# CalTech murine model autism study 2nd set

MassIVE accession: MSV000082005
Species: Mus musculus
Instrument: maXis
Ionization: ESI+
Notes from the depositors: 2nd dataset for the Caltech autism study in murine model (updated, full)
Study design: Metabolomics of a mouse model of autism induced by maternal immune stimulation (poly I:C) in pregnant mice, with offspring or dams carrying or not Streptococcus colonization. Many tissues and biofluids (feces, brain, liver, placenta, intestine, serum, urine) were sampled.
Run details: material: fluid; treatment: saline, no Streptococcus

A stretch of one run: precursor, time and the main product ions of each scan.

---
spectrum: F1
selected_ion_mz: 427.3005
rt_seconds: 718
peaks:
  80.950: 6
  138.029: 8
  191.103: 6
  254.960: 8
  256.820: 7
  259.872: 7
  282.277: 6
  323.201: 6
  339.754: 7
  357.051: 6
  361.742: 6
  379.999: 7
  386.944: 7
  395.663: 6
  396.655: 7
  425.212: 10
  425.448: 8
  427.303: 100

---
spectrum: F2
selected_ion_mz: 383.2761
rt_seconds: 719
peaks:
  81.068: 4
  87.044: 8
  91.053: 5
  120.057: 7
  132.984: 4
  181.162: 6
  217.072: 4
  231.112: 5
  253.900: 4
  279.180: 4
  283.152: 8
  289.259: 6
  309.311: 5
  337.051: 8
  338.355: 7
  343.232: 7
  381.266: 5
  383.275: 100

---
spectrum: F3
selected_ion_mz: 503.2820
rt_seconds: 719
peaks:
  114.984: 5
  134.999: 5
  140.067: 6
  187.004: 5
  239.237: 11
  248.232: 5
  265.236: 5
  339.965: 6
  362.975: 5
  385.213: 5
  436.998: 6
  457.282: 17
  459.907: 6
  470.304: 8
  488.901: 6
  501.344: 8
  501.376: 9
  503.284: 100

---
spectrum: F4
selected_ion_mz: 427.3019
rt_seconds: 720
peaks:
  82.942: 10
  90.968: 5
  113.131: 5
  117.069: 9
  128.104: 8
  158.929: 8
  186.047: 5
  191.146: 9
  208.918: 5
  237.102: 6
  362.341: 7
  379.988: 6
  383.283: 5
  424.453: 8
  425.139: 8
  425.216: 22
  425.341: 14
  427.298: 100

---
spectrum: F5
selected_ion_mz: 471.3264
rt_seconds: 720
peaks:
  78.092: 7
  107.963: 5
  138.908: 6
  139.028: 5
  184.069: 5
  184.171: 5
  190.901: 5
  336.813: 8
  363.114: 5
  386.799: 6
  389.069: 5
  450.341: 6
  451.402: 6
  468.380: 5
  468.490: 6
  469.104: 6
  469.485: 9
  471.331: 100

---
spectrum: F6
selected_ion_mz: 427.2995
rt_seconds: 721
peaks:
  85.028: 6
  101.060: 5
  140.071: 4
  226.958: 6
  252.071: 4
  258.889: 7
  308.682: 4
  322.327: 7
  343.171: 4
  379.826: 4
  380.379: 4
  385.238: 5
  386.810: 5
  386.981: 5
  425.206: 7
  425.285: 7
  425.453: 6
  427.300: 100

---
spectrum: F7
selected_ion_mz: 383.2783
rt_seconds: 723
peaks:
  82.945: 10
  87.045: 11
  118.091: 8
  149.061: 11
  170.133: 9
  170.192: 9
  192.945: 8
  203.120: 9
  212.817: 8
  285.805: 8
  326.166: 9
  335.135: 6
  338.337: 8
  341.206: 9
  381.051: 6
  381.187: 5
  381.261: 12
  383.277: 100

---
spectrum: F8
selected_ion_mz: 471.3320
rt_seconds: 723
peaks:
  138.906: 8
  139.041: 6
  157.089: 4
  162.913: 4
  171.018: 6
  173.057: 6
  182.119: 5
  193.084: 5
  272.291: 6
  304.941: 7
  306.888: 8
  390.939: 4
  407.305: 4
  424.737: 4
  468.493: 5
  469.294: 10
  469.322: 15
  471.328: 100

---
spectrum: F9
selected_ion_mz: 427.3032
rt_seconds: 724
peaks:
  80.949: 9
  90.976: 9
  118.966: 8
  156.091: 7
  177.127: 11
  242.804: 6
  250.164: 7
  254.960: 6
  319.156: 6
  341.186: 8
  356.826: 8
  365.780: 8
  389.175: 5
  409.087: 7
  424.969: 10
  425.256: 7
  425.345: 8
  427.304: 100

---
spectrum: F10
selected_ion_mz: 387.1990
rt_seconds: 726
peaks:
  80.944: 11
  90.975: 4
  115.964: 4
  125.977: 5
  156.137: 5
  220.866: 4
  225.033: 5
  260.172: 6
  275.156: 7
  277.108: 4
  329.160: 5
  339.341: 18
  341.197: 14
  343.199: 7
  384.276: 7
  385.217: 12
  385.256: 31
  387.201: 100

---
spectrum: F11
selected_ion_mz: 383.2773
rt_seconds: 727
peaks:
  87.045: 7
  161.130: 8
  216.924: 7
  217.108: 14
  229.004: 5
  261.166: 5
  273.135: 8
  280.768: 8
  283.147: 10
  309.300: 7
  321.962: 7
  336.186: 5
  338.336: 28
  341.199: 16
  352.961: 9
  359.186: 7
  381.220: 11
  383.275: 100

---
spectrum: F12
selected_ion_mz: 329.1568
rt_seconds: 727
peaks:
  117.959: 12
  136.121: 10
  262.899: 10
  263.888: 25
  266.875: 13
  266.893: 13
  267.234: 9
  280.912: 10
  283.118: 9
  284.810: 10
  286.295: 14
  286.907: 16
  286.940: 13
  287.311: 9
  327.170: 13
  327.209: 14
  327.260: 8
  329.153: 100

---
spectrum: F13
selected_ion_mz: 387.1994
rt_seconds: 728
peaks:
  118.959: 5
  151.983: 6
  190.893: 6
  204.996: 10
  227.210: 4
  284.147: 4
  290.932: 5
  328.811: 4
  329.028: 9
  339.343: 8
  341.195: 14
  342.768: 6
  342.827: 4
  379.844: 4
  385.256: 58
  385.289: 13
  385.319: 11
  387.197: 100

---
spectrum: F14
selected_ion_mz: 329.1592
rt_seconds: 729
peaks:
  90.972: 6
  97.006: 7
  149.139: 8
  162.909: 8
  197.195: 6
  212.878: 6
  217.879: 6
  234.859: 6
  237.896: 6
  253.905: 6
  257.888: 9
  265.891: 10
  272.974: 9
  281.894: 14
  283.905: 6
  327.111: 6
  327.212: 10
  329.155: 100

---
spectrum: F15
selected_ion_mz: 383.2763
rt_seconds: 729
peaks:
  87.044: 15
  97.104: 7
  184.125: 5
  213.108: 6
  261.263: 9
  268.113: 7
  301.998: 6
  320.988: 8
  337.209: 6
  338.341: 35
  339.352: 6
  342.865: 6
  346.787: 5
  361.820: 5
  365.226: 6
  367.292: 6
  381.311: 6
  383.279: 100

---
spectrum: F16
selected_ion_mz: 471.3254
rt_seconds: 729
peaks:
  82.943: 4
  90.976: 6
  108.014: 4
  132.984: 6
  133.076: 4
  137.130: 4
  151.983: 5
  242.283: 4
  243.738: 7
  245.265: 5
  273.092: 4
  320.975: 5
  347.284: 6
  379.310: 4
  417.256: 4
  468.483: 7
  469.316: 12
  471.329: 100

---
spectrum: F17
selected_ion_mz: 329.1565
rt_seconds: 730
peaks:
  133.974: 6
  194.856: 11
  203.870: 6
  205.883: 7
  221.876: 10
  222.105: 7
  225.198: 18
  234.893: 7
  258.896: 6
  263.893: 12
  265.889: 9
  280.909: 7
  281.903: 7
  285.158: 12
  299.917: 7
  323.066: 7
  327.155: 7
  329.154: 100

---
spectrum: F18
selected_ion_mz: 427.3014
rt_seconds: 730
peaks:
  80.948: 9
  90.976: 6
  141.991: 5
  184.886: 5
  186.895: 8
  206.091: 6
  217.978: 5
  228.230: 3
  229.240: 6
  277.899: 4
  305.191: 3
  315.099: 4
  330.813: 4
  379.968: 5
  424.458: 32
  425.138: 3
  425.452: 51
  427.301: 100

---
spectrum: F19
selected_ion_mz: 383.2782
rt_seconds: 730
peaks:
  97.064: 6
  145.085: 7
  153.051: 7
  173.151: 5
  186.033: 9
  199.043: 5
  207.099: 7
  218.914: 7
  242.885: 5
  292.040: 9
  322.968: 7
  338.349: 17
  341.195: 7
  346.865: 5
  349.160: 9
  360.820: 5
  381.244: 7
  383.277: 100

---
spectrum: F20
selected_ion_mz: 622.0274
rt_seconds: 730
peaks:
  108.077: 6
  160.111: 6
  162.930: 6
  175.130: 8
  207.027: 6
  247.932: 11
  289.931: 6
  310.311: 8
  393.970: 8
  455.989: 7
  540.013: 6
  574.355: 6
  619.260: 7
  619.363: 83
  619.809: 6
  620.380: 17
  620.458: 7
  622.033: 100

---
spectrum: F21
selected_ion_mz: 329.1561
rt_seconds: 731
peaks:
  90.976: 15
  159.004: 12
  208.911: 14
  212.875: 7
  226.223: 10
  230.897: 6
  235.901: 6
  248.891: 7
  263.896: 10
  264.895: 12
  271.154: 9
  271.874: 6
  281.903: 22
  309.172: 7
  327.181: 7
  327.260: 13
  327.373: 11
  329.157: 100

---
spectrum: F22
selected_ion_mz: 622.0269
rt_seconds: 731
peaks:
  208.912: 9
  234.860: 8
  241.937: 10
  320.847: 7
  346.317: 8
  413.977: 9
  415.964: 8
  468.026: 10
  539.999: 20
  573.367: 26
  574.360: 10
  618.408: 18
  619.368: 92
  619.492: 14
  620.173: 11
  620.314: 14
  620.368: 33
  622.028: 100

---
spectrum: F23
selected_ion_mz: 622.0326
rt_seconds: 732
peaks:
  87.042: 14
  117.086: 8
  190.902: 8
  269.943: 9
  285.951: 10
  331.968: 9
  359.213: 8
  393.976: 12
  413.986: 8
  457.282: 7
  477.980: 8
  515.323: 11
  540.009: 11
  573.364: 8
  619.364: 100
  619.453: 8
  620.371: 25
  622.026: 82

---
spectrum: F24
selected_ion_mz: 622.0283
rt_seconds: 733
peaks:
  87.045: 14
  196.865: 8
  226.115: 8
  287.682: 8
  310.308: 12
  331.943: 8
  367.272: 7
  385.232: 7
  540.002: 19
  558.022: 7
  573.361: 24
  578.832: 8
  618.421: 8
  619.098: 8
  619.366: 100
  619.481: 10
  620.379: 35
  622.032: 85

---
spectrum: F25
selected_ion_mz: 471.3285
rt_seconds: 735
peaks:
  80.949: 6
  132.994: 4
  133.085: 4
  135.968: 5
  217.169: 4
  236.053: 5
  244.265: 4
  284.821: 5
  297.238: 4
  316.805: 4
  319.287: 5
  342.069: 5
  425.735: 4
  431.346: 4
  449.003: 4
  469.356: 3
  469.473: 7
  471.328: 100

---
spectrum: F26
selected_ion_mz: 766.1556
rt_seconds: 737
peaks:
  223.060: 16
  226.045: 23
  287.011: 20
  299.063: 29
  300.060: 24
  301.059: 29
  355.074: 27
  356.075: 20
  371.101: 43
  372.107: 27
  373.099: 54
  374.097: 25
  762.201: 24
  762.514: 26
  763.187: 15
  763.496: 31
  764.210: 16
  766.158: 100

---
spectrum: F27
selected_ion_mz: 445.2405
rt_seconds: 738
peaks:
  135.115: 6
  146.086: 6
  149.050: 5
  223.064: 7
  225.958: 6
  270.754: 6
  310.088: 8
  353.220: 6
  357.815: 7
  360.038: 9
  386.757: 8
  399.236: 9
  399.270: 6
  402.039: 6
  443.214: 6
  443.303: 23
  443.331: 17
  445.239: 100

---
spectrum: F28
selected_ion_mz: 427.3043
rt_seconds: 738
peaks:
  187.079: 4
  190.891: 5
  258.885: 4
  261.113: 4
  265.222: 4
  273.939: 5
  284.295: 4
  310.811: 4
  337.330: 5
  376.336: 5
  386.953: 4
  423.747: 4
  424.451: 18
  425.206: 10
  425.260: 4
  425.364: 5
  425.457: 22
  427.304: 100

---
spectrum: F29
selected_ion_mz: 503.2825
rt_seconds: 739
peaks:
  123.075: 7
  169.078: 6
  187.019: 6
  187.070: 5
  201.016: 5
  209.081: 6
  265.255: 8
  267.254: 5
  270.063: 5
  314.128: 5
  334.830: 5
  399.208: 5
  415.309: 6
  439.940: 7
  468.941: 9
  500.485: 9
  501.299: 5
  503.280: 100

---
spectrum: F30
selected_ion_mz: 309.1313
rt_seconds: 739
peaks:
  80.948: 6
  82.943: 19
  83.083: 10
  117.091: 5
  138.907: 8
  147.058: 10
  221.133: 10
  262.933: 7
  268.301: 7
  270.277: 8
  288.860: 6
  291.199: 7
  309.132: 100

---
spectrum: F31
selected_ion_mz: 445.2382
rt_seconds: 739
peaks:
  139.155: 3
  184.888: 5
  209.089: 3
  234.089: 5
  236.111: 8
  285.131: 6
  318.920: 6
  326.936: 5
  342.204: 3
  399.211: 5
  399.252: 9
  441.863: 4
  443.231: 3
  443.275: 5
  443.330: 18
  445.240: 100

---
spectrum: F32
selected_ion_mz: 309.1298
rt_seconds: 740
peaks:
  80.946: 9
  82.946: 4
  89.053: 10
  90.975: 8
  125.092: 8
  137.131: 9
  140.067: 8
  151.097: 7
  211.169: 8
  237.905: 9
  268.289: 9
  269.142: 7
  271.060: 7
  292.200: 6
  294.149: 9
  307.229: 11
  307.304: 6
  309.127: 100

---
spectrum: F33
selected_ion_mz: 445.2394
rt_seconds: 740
peaks:
  107.968: 10
  183.063: 5
  186.931: 6
  219.084: 9
  249.110: 7
  256.230: 8
  283.130: 5
  295.182: 6
  324.301: 4
  340.361: 4
  341.187: 5
  353.906: 3
  399.232: 20
  400.240: 6
  426.920: 5
  443.333: 54
  445.239: 100

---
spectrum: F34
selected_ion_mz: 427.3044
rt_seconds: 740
peaks:
  101.064: 7
  174.059: 5
  177.094: 6
  188.029: 5
  191.109: 6
  197.083: 6
  200.855: 7
  201.207: 11
  205.127: 5
  257.914: 5
  359.029: 5
  421.717: 5
  424.454: 24
  425.194: 7
  425.225: 8
  425.284: 14
  425.445: 8
  427.302: 100

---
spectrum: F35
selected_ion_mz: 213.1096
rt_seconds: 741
peaks:
  97.096: 5
  108.145: 17
  111.050: 9
  130.089: 19
  130.930: 8
  131.092: 5
  153.131: 7
  156.104: 9
  167.040: 8
  199.065: 7
  213.112: 100

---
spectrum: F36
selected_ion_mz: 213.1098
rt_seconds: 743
peaks:
  108.072: 7
  131.092: 15
  151.939: 6
  153.121: 8
  168.883: 8
  186.090: 8
  190.925: 8
  213.110: 100

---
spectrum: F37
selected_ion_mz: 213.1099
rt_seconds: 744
peaks:
  97.099: 21
  130.088: 16
  146.102: 9
  196.133: 8
  213.108: 100

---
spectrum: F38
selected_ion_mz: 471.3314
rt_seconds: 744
peaks:
  127.075: 3
  175.087: 4
  197.048: 3
  202.215: 4
  219.038: 4
  241.145: 4
  258.992: 4
  269.248: 3
  296.996: 4
  425.269: 3
  431.784: 4
  461.253: 3
  468.239: 3
  468.497: 3
  469.244: 6
  469.322: 3
  469.484: 6
  471.331: 100

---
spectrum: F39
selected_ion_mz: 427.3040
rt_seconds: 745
peaks:
  90.977: 6
  131.047: 5
  148.085: 3
  187.017: 4
  220.120: 3
  243.126: 4
  258.880: 4
  344.982: 3
  379.823: 4
  383.263: 5
  402.749: 4
  406.745: 3
  424.453: 8
  425.233: 3
  425.286: 7
  425.415: 3
  425.465: 4
  427.304: 100

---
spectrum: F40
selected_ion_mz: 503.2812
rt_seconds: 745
peaks:
  87.054: 6
  121.024: 5
  167.009: 4
  191.898: 6
  231.014: 4
  239.037: 8
  306.951: 6
  332.186: 6
  333.162: 5
  337.236: 7
  399.231: 7
  429.258: 5
  435.232: 5
  457.265: 12
  458.689: 4
  481.014: 5
  485.136: 5
  503.283: 100

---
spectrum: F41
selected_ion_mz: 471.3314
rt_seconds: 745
peaks:
  254.176: 6
  270.040: 8
  279.186: 5
  283.964: 5
  337.975: 7
  353.274: 8
  359.207: 5
  368.350: 5
  409.351: 5
  422.968: 5
  429.162: 5
  468.261: 7
  468.476: 6
  469.054: 6
  469.311: 5
  469.371: 5
  469.482: 13
  471.330: 100

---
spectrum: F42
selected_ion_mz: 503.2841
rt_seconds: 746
peaks:
  87.042: 5
  93.071: 4
  107.963: 4
  117.086: 8
  136.125: 4
  150.976: 5
  261.111: 7
  265.234: 6
  359.103: 9
  399.235: 5
  400.238: 5
  401.227: 5
  454.904: 5
  457.271: 15
  500.336: 5
  501.322: 12
  501.373: 9
  503.282: 100

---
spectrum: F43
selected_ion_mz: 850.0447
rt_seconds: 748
peaks:
  87.041: 6
  245.933: 6
  287.999: 4
  299.931: 6
  411.935: 5
  431.952: 6
  434.771: 5
  452.959: 5
  511.004: 5
  625.792: 5
  675.974: 9
  777.505: 5
  808.000: 100
  808.998: 19
  846.191: 5
  846.575: 5
  847.113: 8
  850.048: 32

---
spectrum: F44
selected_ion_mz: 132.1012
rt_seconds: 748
peaks:
  86.097: 57
  87.099: 20
  87.999: 31
  97.009: 22
  101.009: 21
  106.014: 16
  109.013: 23
  110.018: 19
  111.020: 100
  112.015: 22
  118.969: 15
  119.959: 15
  120.025: 92
  121.961: 26
  132.105: 86

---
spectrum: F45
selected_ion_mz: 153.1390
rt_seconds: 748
peaks:
  111.019: 9
  112.086: 8
  113.094: 7
  118.021: 8
  124.086: 7
  125.090: 6
  126.043: 11
  153.137: 100

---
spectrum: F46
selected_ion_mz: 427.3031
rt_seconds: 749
peaks:
  115.964: 4
  135.000: 5
  281.128: 5
  319.984: 4
  338.346: 4
  348.988: 5
  367.342: 3
  378.799: 3
  381.238: 4
  384.079: 6
  397.444: 6
  401.956: 5
  424.459: 4
  425.188: 7
  425.298: 5
  425.452: 5
  427.303: 100

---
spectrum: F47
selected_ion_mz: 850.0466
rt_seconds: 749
peaks:
  117.087: 4
  291.940: 4
  431.964: 4
  450.034: 4
  471.968: 7
  583.976: 6
  675.978: 10
  805.534: 4
  806.479: 4
  807.920: 6
  807.997: 100
  808.910: 4
  809.011: 12
  810.006: 4
  845.974: 4
  847.103: 4
  847.581: 9
  848.344: 4

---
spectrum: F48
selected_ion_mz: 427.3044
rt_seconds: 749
peaks:
  161.986: 5
  189.014: 6
  190.020: 3
  203.130: 3
  220.959: 4
  253.138: 5
  265.162: 4
  281.133: 5
  295.223: 3
  355.838: 3
  356.399: 3
  367.082: 3
  389.186: 3
  424.422: 5
  425.136: 3
  425.202: 6
  425.454: 3
  427.301: 100

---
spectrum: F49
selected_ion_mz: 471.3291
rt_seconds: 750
peaks:
  133.063: 7
  135.107: 5
  173.009: 6
  198.888: 6
  218.095: 8
  267.037: 6
  273.306: 6
  277.132: 7
  303.225: 5
  304.048: 6
  304.118: 6
  347.851: 5
  356.960: 3
  427.230: 7
  435.244: 11
  469.305: 5
  469.371: 6
  471.328: 100

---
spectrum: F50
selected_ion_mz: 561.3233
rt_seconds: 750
peaks:
  181.051: 4
  277.185: 4
  282.276: 10
  310.314: 7
  327.331: 5
  335.228: 7
  337.103: 5
  383.744: 5
  390.986: 5
  515.332: 8
  523.036: 4
  538.862: 5
  559.115: 4
  559.330: 8
  559.386: 78
  559.468: 7
  559.520: 37
  561.323: 100

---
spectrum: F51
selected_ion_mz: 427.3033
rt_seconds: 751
peaks:
  84.087: 6
  114.966: 6
  140.972: 5
  190.905: 13
  197.185: 5
  200.193: 5
  233.157: 5
  249.273: 5
  293.034: 8
  316.118: 5
  332.806: 4
  368.125: 6
  384.208: 6
  385.155: 4
  424.452: 5
  425.192: 5
  425.283: 4
  427.303: 100

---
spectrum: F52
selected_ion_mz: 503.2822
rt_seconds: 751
peaks:
  109.101: 5
  121.099: 5
  187.025: 6
  221.139: 6
  227.028: 5
  234.813: 6
  301.208: 5
  309.171: 7
  311.134: 6
  327.187: 5
  333.139: 5
  357.249: 5
  435.973: 5
  457.272: 11
  458.268: 5
  500.323: 7
  501.344: 16
  503.282: 100

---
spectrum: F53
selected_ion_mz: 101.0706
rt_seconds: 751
peaks:
  100.075: 14
  100.110: 3
  101.070: 100

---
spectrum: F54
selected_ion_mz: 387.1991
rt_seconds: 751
peaks:
  90.976: 8
  159.998: 6
  207.095: 5
  219.060: 4
  283.155: 6
  295.183: 3
  327.149: 4
  340.361: 4
  341.187: 15
  367.243: 5
  384.982: 6
  385.221: 10
  385.256: 30
  387.197: 100

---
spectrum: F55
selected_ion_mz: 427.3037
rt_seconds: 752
peaks:
  80.947: 5
  85.093: 5
  97.064: 3
  108.053: 3
  123.034: 7
  133.087: 4
  315.809: 5
  380.830: 4
  386.034: 7
  387.179: 4
  406.994: 4
  424.458: 8
  424.492: 5
  425.193: 5
  425.285: 8
  425.357: 4
  425.459: 7
  427.305: 100

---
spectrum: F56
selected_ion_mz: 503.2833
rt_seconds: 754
peaks:
  80.946: 5
  82.943: 3
  151.030: 4
  156.021: 4
  168.990: 5
  191.005: 7
  214.992: 6
  244.869: 5
  247.038: 3
  266.807: 3
  331.105: 5
  428.190: 4
  438.163: 4
  457.282: 11
  459.352: 4
  500.333: 4
  501.329: 14
  503.282: 100

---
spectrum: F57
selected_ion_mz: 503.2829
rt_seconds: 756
peaks:
  130.996: 4
  197.050: 5
  199.005: 5
  208.910: 6
  218.040: 5
  254.852: 5
  265.253: 6
  294.091: 5
  297.045: 5
  333.202: 8
  337.030: 5
  363.259: 5
  371.122: 4
  411.298: 5
  457.276: 6
  501.330: 6
  501.375: 11
  503.286: 100

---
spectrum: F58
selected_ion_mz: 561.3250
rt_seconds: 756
peaks:
  87.043: 4
  249.159: 8
  254.875: 5
  282.284: 12
  302.801: 5
  397.284: 5
  450.978: 5
  457.273: 6
  482.186: 6
  515.315: 15
  557.840: 4
  558.356: 4
  558.420: 4
  559.283: 5
  559.382: 100
  559.468: 10
  559.516: 37
  561.323: 91

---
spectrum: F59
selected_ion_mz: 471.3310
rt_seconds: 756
peaks:
  80.950: 9
  204.067: 5
  226.944: 4
  271.158: 4
  320.059: 5
  334.206: 5
  371.154: 4
  387.257: 5
  395.186: 4
  401.008: 4
  404.014: 5
  410.380: 4
  433.012: 7
  450.963: 4
  451.408: 4
  463.970: 4
  468.377: 5
  471.329: 100

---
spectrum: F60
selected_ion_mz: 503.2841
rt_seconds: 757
peaks:
  81.065: 4
  121.100: 3
  265.110: 8
  282.849: 3
  299.149: 3
  313.266: 4
  331.239: 4
  336.992: 3
  337.228: 3
  359.166: 3
  399.159: 3
  457.273: 7
  487.362: 5
  497.373: 3
  500.986: 4
  501.207: 3
  501.336: 11
  503.280: 100
